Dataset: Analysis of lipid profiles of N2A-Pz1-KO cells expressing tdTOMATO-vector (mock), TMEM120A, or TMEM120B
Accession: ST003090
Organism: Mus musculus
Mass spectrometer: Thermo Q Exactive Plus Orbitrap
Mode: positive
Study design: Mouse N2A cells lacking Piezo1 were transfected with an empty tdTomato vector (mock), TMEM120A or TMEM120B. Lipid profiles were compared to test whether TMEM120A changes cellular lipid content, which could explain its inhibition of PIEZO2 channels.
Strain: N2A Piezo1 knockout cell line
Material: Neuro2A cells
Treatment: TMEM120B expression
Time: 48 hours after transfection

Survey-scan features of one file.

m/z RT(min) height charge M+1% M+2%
820.6775 14.43 1.8e5 - - -
854.6612 14.43 1.7e5 - - -
563.5027 14.43 1.2e5 - - -
472.4354 14.43 9.6e4 - - -
828.6726 14.43 9.6e4 - - -
665.5103 14.43 9.1e4 - - -
803.6602 14.44 3.1e5 - - -
648.6036 14.44 2.4e5 - - -
625.5585 14.44 2.1e5 - - -
633.6145 14.44 1.1e5 - - -
906.8464 14.45 9.1e4 - - -
811.6840 14.46 5.0e5 - - -
974.7488 14.46 4.6e5 1 60 -
576.5705 14.46 4.1e5 1 45 -
834.2366 14.46 3.7e5 - - -
776.6052 14.46 3.4e5 - - -
529.5094 14.46 2.5e5 - - -
902.7194 14.46 1.6e5 - - -
630.5740 14.46 1.1e5 - - -
564.9880 14.46 1.0e5 - - -
536.9567 14.46 9.5e4 - - -
430.8876 14.46 8.5e4 - - -
903.7510 14.46 8.1e4 - - -
610.5667 14.47 1.5e5 - - -
371.2039 14.47 9.4e4 - - -
834.7129 14.47 8.8e4 - - -
852.6738 14.47 8.8e4 - - -
832.2389 14.47 6.4e5 - - -
741.7069 14.47 5.5e5 - - -
836.6675 14.47 4.0e5 1 25 -
614.5715 14.47 3.4e5 - - -
821.6809 14.47 8.9e4 - - -
727.6912 14.48 5.7e5 - - -
624.5552 14.48 5.6e5 - - -
638.5612 14.48 2.7e5 - - -
839.6987 14.48 2.4e5 1 53 -
835.2368 14.48 2.0e5 1 63 -
808.6199 14.48 1.6e5 - - -
686.6475 14.48 1.3e5 - - -
511.4989 14.48 9.3e4 - - -
609.5638 14.49 7.2e5 - - -
570.5169 14.49 3.2e5 - - -
589.5491 14.49 2.5e5 - - -
629.5705 14.49 2.5e5 - - -
820.6582 14.49 2.2e5 - - -
596.5880 14.49 2.1e5 - - -
917.7664 14.49 1.0e5 - - -
537.8783 14.49 8.8e4 - - -
708.6278 14.49 8.4e4 - - -
578.5865 14.49 8.2e4 - - -
850.6664 14.50 5.2e5 1 63 -
803.6892 14.50 3.4e5 - - -
742.7104 14.50 3.1e5 - - -
707.5401 14.50 1.2e5 - - -
799.6842 14.50 1.1e5 - - -
675.6320 14.50 1.0e5 - - -
658.5973 14.50 9.3e4 - - -
1072.5858 14.50 8.6e4 - - -
656.6177 14.51 2.4e5 1 46 -
794.6411 14.51 1.3e5 - - -
506.4200 14.51 1.2e5 - - -
865.6480 14.52 4.4e5 - - -
572.5609 14.52 2.5e5 1 45 -
637.5754 14.52 2.3e5 - - -
687.5950 14.52 1.8e5 - - -
921.6970 14.52 1.6e5 - - -
641.5106 14.52 1.1e5 - - -
600.5191 14.52 1.1e5 - - -
862.6883 14.52 9.7e4 - - -
592.4984 14.53 4.1e5 - - -
728.6947 14.53 2.8e5 - - -
685.6442 14.53 2.7e5 - - -
976.7554 14.53 2.5e5 - - -
789.6827 14.53 2.5e5 1 70 -
450.4298 14.53 2.2e5 - - -
678.5714 14.53 1.9e5 - - -
642.5786 14.53 1.5e5 - - -
616.5635 14.53 1.0e5 - - -
651.5525 14.53 6.8e5 1 47 -
824.6153 14.53 6.6e5 1 55 -
558.4874 14.53 2.9e5 - - -
828.7019 14.53 1.9e5 - - -
756.6335 14.53 1.8e5 1 49 -
669.5651 14.53 1.6e5 - - -
805.6497 14.53 1.3e5 - - -
696.6128 14.53 1.1e5 - - -
916.6771 14.53 1.1e5 - - -
754.6163 14.53 1.1e5 - - -
618.5447 14.53 9.6e4 - - -
713.6755 14.53 9.5e4 - - -
339.3615 14.53 9.1e4 - - -
569.5133 14.54 6.5e5 - - -
554.5217 14.54 6.4e5 1 23 -
492.4404 14.54 4.6e5 1 41 -
686.5919 14.54 3.8e5 - - -
682.6334 14.54 3.6e5 1 55 -
870.6841 14.54 3.5e5 1 26 -
602.5859 14.54 3.1e5 - - -
696.6492 14.54 2.1e5 1 55 -
635.5797 14.54 1.8e5 - - -
